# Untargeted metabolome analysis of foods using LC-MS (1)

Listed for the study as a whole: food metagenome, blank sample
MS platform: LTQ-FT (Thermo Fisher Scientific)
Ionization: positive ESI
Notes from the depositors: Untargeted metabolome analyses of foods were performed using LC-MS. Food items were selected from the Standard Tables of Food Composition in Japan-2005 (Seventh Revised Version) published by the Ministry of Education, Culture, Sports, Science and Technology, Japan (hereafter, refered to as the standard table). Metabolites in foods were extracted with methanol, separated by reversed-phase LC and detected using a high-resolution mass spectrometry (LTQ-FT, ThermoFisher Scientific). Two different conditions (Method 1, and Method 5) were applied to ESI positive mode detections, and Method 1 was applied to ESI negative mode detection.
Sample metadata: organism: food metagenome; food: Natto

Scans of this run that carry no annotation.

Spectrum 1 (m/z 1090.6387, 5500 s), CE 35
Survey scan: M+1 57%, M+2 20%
479.375:8 497.328:3 548.745:2
610.500:2 630.404:2 703.440:3
722.914:3 723.566:42 748.544:3
749.661:3 774.595:18 828.717:2
832.713:2 845.212:5 846.642:100
847.610:3 864.619:10 947.657:6
959.668:3 974.363:4 977.594:39
992.811:5 1002.926:3 1018.896:13
1025.961:3 1046.767:2 1062.759:12
1072.759:20

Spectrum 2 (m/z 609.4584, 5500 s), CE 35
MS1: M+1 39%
339.411:1 410.308:10 426.402:1
438.259:100 542.432:2 555.728:1
573.481:1 591.442:6 599.802:1

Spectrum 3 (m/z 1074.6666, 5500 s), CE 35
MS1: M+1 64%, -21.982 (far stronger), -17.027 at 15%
391.386:5 463.337:24 464.387:5
481.423:5 594.405:11 595.563:8
687.547:4 707.592:59 708.535:28
733.573:3 742.696:3 758.617:12
759.717:10 830.629:100 831.670:57
848.655:4 849.630:4 931.741:4
944.686:3 961.642:31 962.677:36
976.724:4 1002.713:9 1003.760:11
1046.675:6 1047.688:9 1056.852:13
1057.748:13

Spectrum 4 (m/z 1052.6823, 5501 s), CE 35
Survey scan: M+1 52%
368.108:5 423.213:3 441.334:12
481.285:13 508.170:3 536.160:4
554.372:8 576.210:5 594.271:13
612.442:4 649.429:3 667.506:7
675.450:5 685.479:98 693.387:9
790.483:4 806.564:3 808.415:5
822.538:3 824.657:11 875.442:3
893.552:3 903.514:11 921.474:21
937.891:3 939.500:11 1016.667:16
1034.660:100

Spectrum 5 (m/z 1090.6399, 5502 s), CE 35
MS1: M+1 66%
479.326:10 610.372:5 650.452:2
723.565:45 730.627:2 731.588:2
748.568:3 749.641:3 773.956:2
774.679:9 846.487:100 847.492:2
850.718:2 864.648:2 931.681:2
947.663:4 961.951:2 975.468:3
977.542:27 978.561:3 992.828:3
993.878:2 1002.734:2 1018.711:14
1062.749:10 1063.893:2 1071.738:3
1072.685:17

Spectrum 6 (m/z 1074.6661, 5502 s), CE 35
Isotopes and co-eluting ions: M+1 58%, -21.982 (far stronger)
391.416:6 463.296:29 464.337:9
481.364:6 594.443:15 595.523:8
634.511:3 707.516:65 708.626:41
733.581:8 758.680:18 759.724:13
830.564:100 831.543:80 848.642:4
849.747:3 932.711:3 961.733:42
962.719:33 976.791:6 977.838:5
1002.700:9 1003.732:18 1030.819:3
1046.757:7 1047.924:10 1056.722:16
1057.805:15

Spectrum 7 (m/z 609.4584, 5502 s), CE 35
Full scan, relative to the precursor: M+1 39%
353.653:1 410.258:12 438.231:100
591.300:2

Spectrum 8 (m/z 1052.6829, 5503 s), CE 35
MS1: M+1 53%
368.209:3 441.354:7 463.313:4
481.216:9 508.211:2 536.343:4
554.402:6 576.370:4 594.411:15
612.529:3 667.550:7 675.435:6
685.451:100 693.464:13 709.448:3
711.491:3 790.580:3 806.344:2
808.403:5 824.618:15 893.512:5
903.461:8 921.552:22 937.685:3
939.658:9 1016.641:15 1024.732:4
1034.567:97

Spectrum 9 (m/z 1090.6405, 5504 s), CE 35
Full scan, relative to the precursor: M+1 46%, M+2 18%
479.290:7 610.461:6 650.551:3
705.534:2 723.592:35 731.410:2
748.520:4 749.592:3 772.758:1
774.623:16 846.463:100 847.656:3
864.580:3 919.775:1 931.667:2
947.744:1 949.609:2 959.590:4
974.960:1 977.623:30 991.669:1
992.677:4 1002.794:1 1018.688:10
1044.667:1 1046.742:2 1062.751:12
1072.747:17

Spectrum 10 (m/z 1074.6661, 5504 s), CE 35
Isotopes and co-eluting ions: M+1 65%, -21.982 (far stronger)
391.470:4 463.298:23 464.476:5
481.335:7 594.552:19 595.572:7
687.579:3 707.521:72 708.610:43
715.575:3 732.674:2 733.697:4
734.692:3 758.547:12 759.745:13
830.558:100 831.553:76 848.743:6
849.711:5 961.598:33 962.676:31
976.664:3 1002.748:14 1003.843:16
1046.721:9 1047.734:7 1056.744:13
1057.640:10

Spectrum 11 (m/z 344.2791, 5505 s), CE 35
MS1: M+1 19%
101.990:5 120.034:53 213.086:2
295.199:2 298.202:7 326.238:100
327.197:1

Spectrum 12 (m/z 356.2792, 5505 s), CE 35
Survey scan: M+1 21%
102.008:6 119.963:58 121.037:2
137.102:1 163.062:2 171.122:1
237.198:7 272.304:5 294.213:4
297.319:1 310.367:21 312.252:1
313.226:2 314.187:4 314.911:2
320.322:6 325.037:1 332.052:2
338.217:100 339.075:1 346.967:2

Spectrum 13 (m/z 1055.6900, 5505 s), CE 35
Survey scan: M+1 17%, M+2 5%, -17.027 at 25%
442.337:6 443.230:8 462.996:7
482.270:8 555.344:5 595.438:10
596.368:7 613.398:5 677.473:5
685.415:14 686.540:31 687.468:45
688.373:29 694.592:7 695.532:9
810.724:5 811.379:4 826.610:10
827.663:13 896.673:4 923.125:11
923.964:10 924.703:8 940.946:5
942.762:9 1019.364:22 1036.398:26
1037.536:100

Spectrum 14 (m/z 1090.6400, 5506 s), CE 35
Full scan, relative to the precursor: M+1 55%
366.738:3 479.152:7 479.771:3
610.318:10 611.394:4 626.832:3
705.681:3 723.580:64 724.479:18
732.465:3 748.596:6 774.658:11
775.670:8 846.570:100 847.573:45
943.926:3 960.612:5 977.639:29
978.672:25 992.499:2 1004.000:4
1018.785:12 1019.792:10 1055.173:3
1062.818:10 1063.892:5 1072.682:10
1073.717:12

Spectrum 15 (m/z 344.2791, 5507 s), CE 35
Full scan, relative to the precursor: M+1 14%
101.956:7 119.975:58 213.137:2
308.366:4 326.233:100

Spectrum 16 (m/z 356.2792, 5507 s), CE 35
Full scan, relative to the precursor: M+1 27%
101.859:4 119.963:66 148.991:1
163.055:1 237.275:8 239.148:1
286.998:2 288.219:5 292.319:2
310.356:24 312.344:1 320.237:4
338.268:100 338.959:1 341.352:1
346.791:1

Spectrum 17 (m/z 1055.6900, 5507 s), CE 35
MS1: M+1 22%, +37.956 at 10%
441.265:10 482.229:9 518.461:7
555.316:9 577.094:8 578.380:6
595.369:17 596.360:7 669.492:6
685.564:19 686.516:49 687.542:63
688.419:8 696.470:8 825.791:7
827.616:6 877.389:8 878.443:6
905.575:19 922.719:9 923.771:26
924.736:8 941.937:8 1018.744:10
1019.792:10 1026.706:8 1036.582:100
1037.625:80

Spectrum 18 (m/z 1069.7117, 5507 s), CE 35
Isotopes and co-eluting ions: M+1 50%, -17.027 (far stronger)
440.965:100 561.645:64 568.622:15
575.830:52 595.396:26 626.559:50
709.422:58 744.670:18 751.806:68
791.180:57 821.276:56 840.084:46
911.595:57 938.526:86 977.038:67
1051.696:55

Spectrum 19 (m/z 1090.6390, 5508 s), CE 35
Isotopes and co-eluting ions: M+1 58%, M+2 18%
479.357:16 497.277:3 611.539:4
650.460:4 703.870:4 704.551:6
705.477:4 723.438:65 724.473:28
749.784:6 774.612:11 775.694:12
846.497:100 847.601:80 865.417:3
975.860:3 977.544:38 978.655:36
992.691:7 993.628:4 1003.705:4
1018.771:10 1019.829:19 1046.963:4
1062.800:7 1063.780:20 1072.677:16
1073.655:32

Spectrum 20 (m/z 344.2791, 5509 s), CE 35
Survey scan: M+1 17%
101.930:7 119.938:60 213.116:3
298.327:13 308.279:2 325.658:6
326.276:100

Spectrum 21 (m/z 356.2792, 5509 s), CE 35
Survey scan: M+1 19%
102.043:6 119.982:77 120.891:1
136.979:2 163.105:2 181.120:1
184.963:2 227.198:1 237.260:14
239.075:1 255.208:2 272.169:4
287.099:2 294.365:2 310.260:31
314.068:4 314.832:6 320.339:5
338.286:100 339.036:2

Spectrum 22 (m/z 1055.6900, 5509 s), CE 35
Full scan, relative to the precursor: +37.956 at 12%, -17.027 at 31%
368.201:7 442.285:8 481.419:14
482.487:13 483.386:9 578.445:11
595.338:8 596.414:14 597.405:6
685.598:23 686.498:50 687.485:70
688.518:45 694.481:15 811.059:11
826.518:15 827.686:8 904.957:13
906.236:15 922.648:8 923.774:23
924.757:28 941.577:7 942.616:11
1019.317:19 1036.069:9 1036.847:55
1037.719:100

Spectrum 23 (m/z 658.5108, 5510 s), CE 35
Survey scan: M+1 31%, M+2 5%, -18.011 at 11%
337.357:12 345.852:10 355.396:8
395.486:10 415.423:11 425.174:10
479.486:8 491.994:9 499.435:20
517.316:20 526.492:22 539.473:19
550.873:9 558.128:8 566.800:9
570.537:11 576.640:10 579.191:12
583.592:15 595.362:15 596.755:19
599.294:28 623.347:12 626.925:24
630.627:19 640.317:100 641.127:28
642.616:10

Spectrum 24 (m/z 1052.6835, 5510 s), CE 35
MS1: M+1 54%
368.205:5 441.249:9 463.355:5
481.192:9 554.351:7 576.259:5
594.382:16 612.463:3 667.505:4
675.434:6 685.457:100 686.598:21
693.414:12 694.480:5 711.499:4
808.554:5 824.628:9 825.684:6
903.515:10 904.642:4 921.528:24
922.584:9 939.550:9 1016.614:12
1017.606:6 1024.876:4 1034.636:86
1035.608:33

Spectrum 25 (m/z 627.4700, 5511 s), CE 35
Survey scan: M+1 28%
367.410:1 375.429:1 398.175:8
412.302:10 426.319:100 440.345:73
443.213:10 457.442:6 591.372:2
609.499:5 618.215:1

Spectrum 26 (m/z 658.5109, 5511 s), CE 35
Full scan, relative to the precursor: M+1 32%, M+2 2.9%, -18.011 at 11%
264.909:13 271.253:49 426.809:26
452.553:8 463.335:8 465.276:7
471.283:7 474.188:6 488.943:6
493.479:8 497.557:6 501.051:6
511.306:45 517.314:19 527.515:34
551.372:7 559.170:13 592.543:20
597.380:10 608.521:6 611.382:7
613.145:8 614.055:15 622.788:14
627.446:16 635.588:17 640.444:100
641.301:49

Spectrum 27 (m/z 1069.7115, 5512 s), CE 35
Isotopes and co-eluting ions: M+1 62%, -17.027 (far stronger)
304.095:49 359.401:59 470.413:41
474.282:26 515.606:79 610.370:13
670.282:19 685.146:21 686.580:70
702.302:45 709.329:86 760.345:23
822.354:46 828.363:100 1041.431:54

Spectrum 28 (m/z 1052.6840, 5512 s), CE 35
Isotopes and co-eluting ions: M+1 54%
368.311:4 441.307:9 463.169:5
481.126:8 554.271:5 576.383:5
594.347:12 595.340:4 612.394:4
667.506:9 675.335:4 685.444:99
686.468:17 693.405:14 694.435:5
808.475:5 824.700:14 825.680:3
893.376:5 903.478:8 921.456:17
922.492:7 939.549:7 940.656:4
1016.604:15 1017.706:4 1034.585:100
1035.625:31

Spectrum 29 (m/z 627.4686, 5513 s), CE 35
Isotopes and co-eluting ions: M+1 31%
381.390:1 398.349:8 412.173:13
426.240:100 429.337:1 440.334:73
443.301:9 457.248:7 591.510:3
608.577:2 609.561:4

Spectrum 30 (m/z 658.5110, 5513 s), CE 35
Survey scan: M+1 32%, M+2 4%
297.245:20 300.250:52 348.976:22
387.882:33 396.202:18 414.148:21
433.390:29 434.252:21 451.318:21
499.460:41 503.941:21 517.354:100
518.412:30 532.821:30 544.332:24
575.515:22 609.674:23 613.827:19
614.551:26 622.369:97 626.810:25
627.469:46 628.266:37 628.969:44
640.030:85 640.708:52 641.784:49
648.998:63
